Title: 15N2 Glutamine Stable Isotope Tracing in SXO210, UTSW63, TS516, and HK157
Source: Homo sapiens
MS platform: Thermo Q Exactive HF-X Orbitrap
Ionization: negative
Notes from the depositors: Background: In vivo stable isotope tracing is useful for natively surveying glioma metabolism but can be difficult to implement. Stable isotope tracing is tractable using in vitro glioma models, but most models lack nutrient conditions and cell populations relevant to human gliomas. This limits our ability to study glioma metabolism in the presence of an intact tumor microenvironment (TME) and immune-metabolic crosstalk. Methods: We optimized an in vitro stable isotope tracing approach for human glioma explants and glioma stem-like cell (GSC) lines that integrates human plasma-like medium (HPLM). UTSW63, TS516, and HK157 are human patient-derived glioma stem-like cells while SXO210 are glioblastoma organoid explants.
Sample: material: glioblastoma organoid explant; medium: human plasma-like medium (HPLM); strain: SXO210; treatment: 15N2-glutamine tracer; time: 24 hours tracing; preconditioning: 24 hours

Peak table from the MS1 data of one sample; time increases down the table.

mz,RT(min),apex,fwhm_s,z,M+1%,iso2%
165.010,12.34,1.4e5,6,-,-,-
141.019,12.34,4.0e4,12,-,-,-
106.041,12.38,1.3e5,11,-,-,-
194.902,12.38,1.2e5,11,-,-,-
347.003,12.38,9.2e4,8,-,-,-
165.031,12.40,1.4e5,19,-,-,-
135.895,12.40,1.1e5,11,-,-,-
350.860,12.42,5.5e5,12,1,33,-
196.902,12.42,2.7e5,12,-,-,-
274.880,12.42,2.3e5,29,-,-,-
196.904,12.42,2.0e5,5,1,16,-
270.888,12.42,1.9e5,12,-,-,-
265.944,12.42,1.2e5,19,-,-,-
116.952,12.42,8.7e4,12,-,-,-
116.931,12.42,6.5e4,7,-,-,-
89.026,12.42,6.4e4,6,-,-,-
132.900,12.42,5.5e4,20,-,-,-
197.903,12.42,5.3e4,22,-,-,-
313.053,12.42,5.1e4,6,-,-,-
159.893,12.42,4.8e4,9,-,-,-
318.921,12.42,4.7e4,6,-,-,-
164.462,12.42,4.6e4,12,-,-,-
215.067,12.42,4.4e4,6,-,-,-
141.030,12.48,3.9e4,11,-,-,-
75.009,12.50,5.3e5,41,-,-,-
73.029,12.50,3.3e5,5,-,-,-
156.001,12.50,2.2e5,5,-,-,-
155.004,12.50,1.8e5,12,-,-,-
131.035,12.50,1.6e5,13,-,-,-
99.009,12.50,1.4e5,13,-,-,-
117.056,12.50,1.2e5,16,-,-,-
242.985,12.50,5.2e4,20,-,-,-
180.088,12.50,5.0e4,18,-,-,-
263.012,12.50,4.2e4,12,-,-,-
194.908,12.52,3.4e5,10,-,-,-
217.003,12.52,3.1e5,8,-,-,-
209.009,12.52,2.5e5,7,-,-,-
171.102,12.52,2.5e5,10,-,-,-
196.910,12.52,2.2e5,10,-,-,-
111.020,12.52,2.1e5,14,-,-,-
143.071,12.52,1.9e5,10,-,-,-
416.962,12.52,1.8e5,6,-,-,-
156.998,12.52,1.6e5,10,-,-,-
351.860,12.52,1.6e5,10,-,-,-
165.983,12.52,1.3e5,14,-,-,-
110.025,12.52,1.2e5,10,-,-,-
290.894,12.52,1.1e5,7,-,-,-
194.956,12.52,1.1e5,14,-,-,-
159.030,12.52,1.1e5,5,-,-,-
116.905,12.52,1.0e5,25,-,-,-
159.066,12.52,9.9e4,13,-,-,-
278.929,12.52,9.3e4,14,-,-,-
124.004,12.52,8.6e4,5,-,-,-
197.958,12.52,8.2e4,11,-,-,-
179.056,12.52,7.0e4,14,-,-,-
101.026,12.52,5.8e4,5,-,-,-
99.045,12.52,5.6e4,8,-,-,-
428.837,12.52,5.6e4,21,-,-,-
96.971,12.52,5.5e4,8,-,-,-
180.017,12.52,5.0e4,7,-,-,-
247.022,12.52,4.9e4,7,-,-,-
173.082,12.52,4.8e4,8,-,-,-
258.975,12.52,4.7e4,12,-,-,-
112.015,12.52,4.4e4,11,-,-,-
131.071,12.52,4.1e4,11,-,-,-
166.054,12.54,6.1e5,12,-,-,-
96.960,12.54,3.1e5,6,-,-,-
106.041,12.54,2.4e5,5,-,-,-
348.001,12.54,1.6e5,7,-,-,-
116.972,12.54,1.4e5,6,-,-,-
109.041,12.54,1.4e5,9,-,-,-
343.995,12.54,1.2e5,7,-,-,-
196.065,12.54,1.1e5,6,-,-,-
272.097,12.54,4.7e4,16,-,-,-
83.025,12.56,3.1e5,5,-,-,-
98.025,12.56,2.2e5,9,-,-,-
125.035,12.56,5.6e4,6,-,-,-
418.901,12.56,5.2e4,9,-,-,-
286.916,12.56,4.4e4,13,-,-,-
113.036,12.56,4.3e4,11,-,-,-
156.030,12.56,4.0e4,11,-,-,-
165.024,12.58,3.8e5,11,-,-,-
258.921,12.58,2.7e5,9,-,-,-
225.283,12.58,1.6e5,11,-,-,-
199.170,12.58,1.4e5,99,-,-,-
129.092,12.58,9.3e4,9,-,-,-
139.007,12.58,8.2e4,8,-,-,-
327.181,12.58,6.1e4,16,-,-,-
237.124,12.58,5.8e4,26,-,-,-
297.243,12.58,4.8e4,36,-,-,-
115.015,12.58,4.7e4,18,-,-,-
352.997,12.58,4.7e4,18,-,-,-
234.921,12.58,4.4e4,6,-,-,-
179.035,12.58,4.3e4,12,-,-,-
77.040,12.60,3.7e5,3,-,-,-
167.026,12.60,3.2e5,5,-,-,-
165.027,12.60,2.1e5,8,-,-,-
158.970,12.60,1.8e5,7,-,-,-
76.970,12.60,1.4e5,6,-,-,-
114.980,12.60,1.1e5,14,-,-,-
